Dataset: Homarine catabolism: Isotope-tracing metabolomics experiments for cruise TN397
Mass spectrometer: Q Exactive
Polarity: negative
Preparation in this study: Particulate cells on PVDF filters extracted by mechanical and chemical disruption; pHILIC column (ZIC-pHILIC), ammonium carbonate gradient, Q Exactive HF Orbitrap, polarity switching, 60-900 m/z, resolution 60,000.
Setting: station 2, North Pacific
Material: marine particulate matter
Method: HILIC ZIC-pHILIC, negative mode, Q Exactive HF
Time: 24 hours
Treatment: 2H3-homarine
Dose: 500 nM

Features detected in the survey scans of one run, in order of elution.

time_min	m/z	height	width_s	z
15.93	183.067	7.6e4	10	-
15.93	169.051	6.8e4	19	-
15.93	162.893	6.6e4	9	-
15.93	200.057	6.5e4	38	-
15.93	80.024	6.5e4	20	-
15.93	239.871	6.5e4	10	-
15.93	167.057	6.2e4	41	-
15.93	177.041	6.2e4	20	-
15.93	141.030	6.2e4	4	-
15.93	199.062	5.9e4	8	-
15.93	176.057	5.1e4	28	-
15.95	101.060	2.0e5	59	-
15.95	240.871	1.4e5	14	-
15.95	242.873	6.2e4	12	-
15.96	234.872	1.0e5	10	-
15.96	199.073	5.4e4	19	-
15.96	150.959	4.2e4	17	-
15.98	96.019	5.8e4	48	-
16.04	146.046	5.1e4	15	-
16.07	102.055	6.1e4	180	-
16.07	115.006	5.5e4	37	-
16.09	93.033	3.6e5	4	-
16.10	137.054	6.8e4	63	-
16.10	132.039	5.0e4	7	-
16.10	222.930	4.2e4	7	-
16.10	256.947	4.1e4	15	-
16.12	137.071	4.6e4	38	-
16.13	208.950	5.2e4	8	-
16.13	112.985	4.3e4	16	-
16.15	93.020	5.5e4	19	-
16.16	119.035	6.1e4	40	-
16.16	66.017	5.2e4	7	-
16.16	68.024	4.7e4	10	-
16.16	83.032	4.6e4	27	-
16.16	126.019	4.3e4	9	-
16.18	88.039	4.1e4	14	-
16.20	180.077	5.0e4	11	-
16.21	211.074	6.9e4	29	-
16.21	115.003	5.1e4	21	-
16.21	243.100	4.5e4	12	-
16.23	104.024	1.6e5	8	-
16.23	94.004	1.5e5	10	-
16.23	191.057	8.9e4	28	-
16.24	65.997	3.7e5	60	-
16.24	202.073	1.6e5	40	-
16.24	140.046	1.6e5	45	-
16.24	142.040	9.7e4	6	-
16.24	162.078	8.9e4	12	-
16.24	149.054	6.0e4	45	-
16.24	213.089	6.0e4	12	-
16.24	123.030	5.4e4	17	-
16.24	112.051	4.6e4	48	-
16.26	146.072	1.9e5	41	-
16.26	108.039	1.2e5	48	-
16.26	164.082	1.2e5	9	-
16.26	210.078	8.5e4	40	-
16.26	148.062	6.9e4	37	-
16.26	99.055	6.6e4	51	-
16.26	124.059	4.2e4	24	-
16.27	229.084	5.1e4	6	-
16.29	199.062	8.2e4	14	-
16.29	83.993	4.8e4	7	-
16.30	61.027	1.0e5	14	-
16.30	61.007	5.7e4	9	-
16.30	115.006	5.4e4	7	-
16.30	80.011	4.1e4	7	-
16.35	214.081	9.2e4	30	-
16.35	157.011	5.6e4	35	-
16.35	94.963	4.9e4	19	-
16.35	153.066	4.3e4	22	-
16.37	172.051	5.1e4	30	-
16.38	119.060	1.2e5	52	-
16.38	228.089	8.2e4	19	-
16.38	96.044	5.6e4	47	-
16.38	115.050	5.6e4	33	-
16.38	160.070	5.2e4	6	-
16.38	190.062	4.7e4	9	-
16.38	103.039	4.5e4	17	-
16.38	226.073	4.3e4	6	-
16.38	123.067	4.3e4	6	-
16.40	61.017	3.7e5	11	-
16.40	146.035	1.5e5	34	-
16.40	133.059	1.2e5	42	-
16.40	85.040	7.1e4	104	-
16.40	126.066	4.4e4	16	-
16.41	176.046	7.6e4	51	-
16.41	180.077	5.7e4	29	-
16.41	207.953	4.8e4	30	-
16.41	203.057	4.2e4	28	-
16.43	190.073	1.4e5	43	-
16.43	161.083	1.3e5	37	-
16.43	61.027	1.0e5	14	-
16.43	126.019	5.7e4	14	-
16.44	200.094	9.7e4	33	-
16.44	167.057	7.2e4	8	-
16.44	188.094	6.0e4	13	-
16.44	182.057	5.5e4	26	-
16.44	256.947	4.6e4	7	-
16.44	153.030	4.3e4	8	-
16.46	132.019	7.2e4	25	-
16.46	118.004	6.1e4	43	-
16.46	61.043	5.6e4	10	-
16.47	139.050	1.8e5	39	-
16.47	160.062	1.0e5	48	-
16.47	243.100	7.2e4	8	-
16.47	181.073	4.2e4	9	-
16.49	150.066	4.5e5	58	-
16.49	159.067	4.2e5	50	-
16.49	108.019	4.0e5	49	-
16.49	175.062	3.7e5	47	-
16.49	177.078	2.3e5	58	-
16.49	187.062	2.1e5	41	-
16.49	96.056	2.0e5	70	-
16.49	135.030	1.5e5	30	-
16.49	117.020	1.4e5	12	-
16.49	216.089	1.2e5	40	-
16.49	151.051	1.0e5	22	-
16.49	154.061	9.4e4	38	-
16.49	156.056	9.1e4	28	-
16.49	119.035	7.3e4	31	-
16.49	155.036	7.0e4	63	-
16.49	172.070	6.9e4	20	-
16.49	121.059	6.2e4	53	-
16.49	178.073	5.6e4	22	-
16.49	237.089	5.3e4	25	-
16.49	149.083	5.2e4	19	-
16.50	186.078	2.9e5	50	-
16.50	189.078	2.5e5	47	-
16.50	144.056	2.2e5	60	-
16.50	160.051	2.1e5	38	-
16.50	161.046	2.0e5	44	-
16.50	198.078	1.7e5	49	-
16.50	173.046	1.6e5	32	-
16.50	123.019	1.6e5	39	-
16.50	108.056	1.6e5	47	-
16.50	164.046	1.4e5	35	-
16.50	174.067	1.1e5	26	-
16.50	135.067	1.1e5	25	-
16.50	158.046	1.1e5	46	-
16.50	188.057	1.0e5	38	-
16.50	179.057	1.0e5	34	-
16.50	191.093	8.4e4	31	-
16.50	158.035	7.7e4	23	-
16.50	158.072	7.3e4	36	-
16.50	213.089	7.0e4	10	-
16.50	162.030	6.1e4	12	-
16.50	93.020	5.7e4	6	-
16.50	84.044	5.7e4	141	-
16.50	150.959	5.6e4	31	-
16.50	164.065	5.6e4	37	-
16.50	232.084	5.4e4	26	-
16.50	61.009	5.2e4	7	-
16.50	255.100	4.9e4	8	-
16.52	157.051	4.6e5	49	1
16.52	119.024	2.3e5	40	-
16.52	172.062	1.9e5	42	-
16.52	135.055	1.7e5	64	-
16.52	196.063	7.5e4	60	-
16.52	156.942	6.8e4	95	-
16.52	99.008	4.9e4	18	-
16.52	108.032	4.7e4	12	-
16.52	100.998	4.6e4	8	-
16.52	139.062	4.3e4	10	-
16.53	184.062	1.1e5	51	-
16.53	61.027	9.3e4	20	-
16.53	135.019	7.0e4	50	-
16.53	165.041	6.6e4	64	-
16.55	83.993	5.0e4	23	-
16.57	166.062	1.7e5	31	-
16.57	185.046	5.8e4	13	-
16.57	66.017	5.4e4	10	-
16.57	156.041	5.0e4	9	-
16.58	84.008	1.9e5	45	-
16.58	165.078	1.1e5	38	-
16.58	146.054	9.2e4	33	-
16.58	141.030	5.6e4	44	-
16.58	207.088	5.2e4	18	-
16.58	114.055	5.0e4	19	-
16.58	115.006	5.0e4	18	-
16.60	222.930	4.7e4	16	-
16.61	149.962	5.9e4	8	-
16.61	103.029	4.7e4	7	-
16.63	89.013	2.4e5	58	-
16.63	203.093	8.4e4	36	-
16.63	93.045	7.6e4	40	-
16.64	160.070	4.1e4	6	-
16.66	123.055	4.7e5	36	-
16.66	107.024	4.3e5	6	-
16.66	147.067	3.1e5	50	-
16.66	138.066	3.1e5	57	-
16.66	125.035	2.8e5	62	-
16.66	116.024	2.5e5	60	-
16.66	113.035	2.0e5	44	-
16.66	152.046	1.9e5	38	-
16.66	84.019	1.8e5	51	-
16.66	134.071	1.6e5	41	-
16.66	98.035	1.5e5	33	-
16.66	120.019	1.3e5	52	-
16.66	79.029	1.0e5	19	-
16.66	151.062	1.0e5	37	-
16.66	225.089	9.3e4	8	-
16.66	204.089	8.5e4	11	-
16.66	96.019	7.4e4	34	-
16.66	147.056	6.7e4	39	-
16.66	213.089	6.0e4	7	-
16.66	177.041	5.7e4	29	-
16.66	108.044	5.6e4	44	-
16.66	170.046	4.7e4	14	-
16.67	111.019	3.0e5	56	-
16.67	149.046	2.7e5	50	-
16.67	114.019	1.7e5	90	-
16.67	146.035	1.5e5	16	-
16.67	92.959	7.2e4	21	-
16.67	149.035	5.9e4	46	-
16.67	168.041	5.4e4	15	-
16.72	61.043	5.2e4	9	-
16.72	208.950	4.4e4	18	-
16.77	125.071	7.3e4	14	-
16.78	93.008	4.8e5	46	-
16.78	73.016	2.3e5	44	-
16.78	110.043	1.5e5	49	-
16.78	138.030	1.5e5	31	-
16.78	92.032	1.2e5	5	-
16.78	137.046	1.1e5	7	-
16.78	143.035	8.1e4	15	-
16.78	174.078	7.8e4	6	-
16.78	229.084	5.6e4	25	-
16.78	172.051	4.8e4	7	-
16.78	135.038	4.6e4	25	-
16.78	112.051	4.6e4	10	-
16.78	141.066	4.5e4	19	-
16.80	107.024	4.2e5	6	-
16.80	69.008	3.1e5	62	-
16.80	76.003	2.3e5	5	-
16.80	210.059	2.1e5	14	-
16.80	137.035	2.0e5	46	-
16.80	141.001	1.3e5	22	-
16.80	94.040	9.3e4	5	-
16.80	185.083	8.7e4	32	-
16.80	85.003	8.7e4	6	-
16.80	69.016	8.5e4	8	-
16.80	93.019	8.4e4	11	-
16.80	147.030	8.4e4	16	-
16.80	205.073	7.8e4	7	-
16.80	97.003	7.7e4	6	-
16.80	95.060	7.7e4	19	-
16.80	159.030	7.0e4	49	-
16.80	176.057	6.2e4	48	-
16.80	93.028	6.1e4	61	-
16.80	155.045	5.0e4	28	-
16.81	213.074	1.3e5	21	-
16.81	61.998	1.2e5	83	-
16.81	112.014	1.2e5	8	-
16.81	115.029	9.8e4	47	-
16.81	68.024	8.6e4	18	-
16.81	82.960	7.3e4	33	-
16.81	188.094	4.9e4	6	-
16.81	136.014	4.9e4	17	-
16.86	94.037	4.6e4	19	-
16.87	61.027	1.1e5	18	-
16.87	61.005	7.1e4	6	-
16.89	61.002	2.4e5	7	-
16.90	98.955	4.4e4	16	-
16.92	122.035	4.5e5	6	-
16.92	214.080	1.2e5	36	-
16.92	228.070	7.2e4	18	-
16.92	204.089	5.1e4	8	-
16.95	108.044	4.3e4	14	-
16.97	83.993	4.6e4	9	-
16.98	150.959	5.1e4	50	-
16.98	141.066	4.4e4	6	-
17.00	205.073	4.9e4	6	-
17.00	169.051	4.2e4	6	-
17.03	102.988	4.1e4	15	-
17.06	122.035	3.9e5	6	-
17.07	121.059	4.7e4	7	-
17.07	112.985	4.4e4	49	-
17.09	214.081	1.0e5	28	-
17.11	159.030	4.7e4	19	-
17.12	84.008	1.8e5	33	-
17.12	114.933	7.2e4	23	-
17.12	136.891	5.9e4	10	-
17.12	230.105	4.2e4	12	-
17.14	117.928	1.7e5	14	-
17.14	134.894	1.7e5	28	-
17.14	61.027	1.0e5	21	-
17.15	194.905	1.8e5	13	-
17.15	99.925	7.0e4	44	-
17.17	225.089	5.2e4	18	-
17.18	228.089	7.8e4	20	-
17.18	117.020	7.2e4	13	-
17.18	204.089	5.2e4	14	-
17.18	83.993	4.7e4	19	-
17.21	61.037	6.5e4	11	-
17.21	283.638	4.8e4	38	-
17.23	209.009	3.5e5	11	1
17.23	165.019	1.2e5	13	-
17.23	200.057	6.7e4	19	-
17.23	158.035	5.9e4	9	-
17.23	137.054	5.1e4	28	-
17.23	154.061	5.1e4	15	-
17.23	143.035	4.8e4	26	-
17.23	93.028	4.2e4	18	-
17.24	191.975	7.3e4	49	-
17.24	158.072	5.2e4	27	-
17.24	196.062	4.3e4	24	-
17.24	180.077	4.3e4	27	-
17.24	155.045	4.2e4	12	-
17.26	107.049	5.8e4	14	-
17.26	207.953	5.5e4	11	-
17.26	61.043	4.7e4	7	-
17.29	134.981	1.5e5	118	-
17.29	107.037	6.7e4	18	-
17.29	176.082	5.6e4	19	-
17.29	123.030	4.8e4	5	-
17.32	61.004	9.5e4	19	-
17.34	256.947	5.2e4	5	-
17.35	61.005	7.5e4	16	-
17.37	272.924	4.4e4	27	-
17.38	122.071	4.3e4	6	-
17.41	117.928	1.5e5	14	-
17.41	194.905	1.5e5	19	-
17.43	207.953	4.7e4	9	-
17.45	114.933	7.0e4	14	-
17.46	68.024	4.6e4	17	-
17.46	107.049	4.2e4	9	-
17.48	122.035	4.2e5	9	-
17.48	112.936	1.3e5	18	-
17.48	135.019	5.8e4	46	-
17.48	229.084	4.9e4	9	-
17.48	108.044	4.3e4	22	-
17.49	61.027	7.5e4	11	-
17.52	222.930	5.9e4	31	-
17.52	99.055	5.0e4	47	-
17.52	213.088	5.0e4	6	-
17.54	134.894	1.8e5	20	-
17.54	136.891	7.2e4	17	-
17.54	91.039	6.5e4	75	-
17.54	96.044	5.5e4	6	-
17.54	148.062	5.3e4	34	-
17.54	122.071	4.3e4	6	-
17.55	95.979	1.1e5	117	-
17.55	103.039	4.8e4	6	-
17.57	99.044	4.9e4	7	-
17.57	141.066	4.2e4	8	-
17.58	78.918	1.3e5	14	-
17.58	136.939	1.2e5	7	-
17.60	82.960	6.7e4	53	-
17.60	80.024	4.4e4	7	-
17.62	213.074	1.3e5	6	-
17.63	61.017	4.4e5	10	-
17.63	93.028	4.2e4	20	-
17.65	146.035	1.2e5	19	-
17.65	158.072	6.4e4	27	-
17.65	176.082	5.6e4	9	-
17.65	196.063	5.4e4	5	-
17.65	143.035	5.4e4	9	-
17.65	256.947	4.9e4	23	-
17.65	204.089	4.9e4	17	-
17.65	155.036	4.5e4	15	-
17.65	237.089	4.4e4	6	-
17.66	96.019	4.9e4	20	-
17.68	112.936	2.1e5	9	-
17.68	68.024	8.5e4	20	-
17.68	85.040	5.2e4	10	-
17.69	210.059	1.4e5	18	-
17.69	214.081	1.2e5	16	-
17.69	177.041	4.2e4	12	-
17.71	149.054	5.4e4	18	-
17.71	207.953	4.6e4	7	-
17.72	149.962	5.6e4	64	-
17.72	141.030	4.7e4	12	-
17.72	132.039	4.3e4	20	-
17.72	170.046	4.1e4	6	-
17.74	157.011	6.1e4	106	-
17.77	61.001	4.4e5	11	-
17.77	99.008	4.6e4	6	-
17.77	113.023	4.3e4	13	-
17.79	196.063	6.0e4	33	-
17.79	151.039	4.9e4	11	-
17.79	176.057	4.4e4	6	-
17.79	188.954	4.3e4	9	-
17.80	107.037	7.3e4	6	-
17.83	92.013	5.0e4	17	-
17.83	127.014	4.7e4	26	-
17.85	61.115	2.2e5	34	-
17.91	92.959	7.9e4	71	-
17.91	169.051	5.9e4	34	-
17.91	208.950	5.6e4	111	-
17.91	150.959	5.4e4	67	-
17.91	148.062	5.3e4	16	-
17.91	135.039	5.3e4	7	-
17.92	94.029	1.6e5	23	-
17.94	213.074	9.2e4	7	-
17.94	214.081	8.6e4	21	-
17.94	155.036	4.5e4	16	-
17.96	119.035	6.6e4	22	-
17.96	125.071	5.0e4	63	-
17.96	172.051	4.9e4	40	-
17.96	126.019	4.6e4	14	-
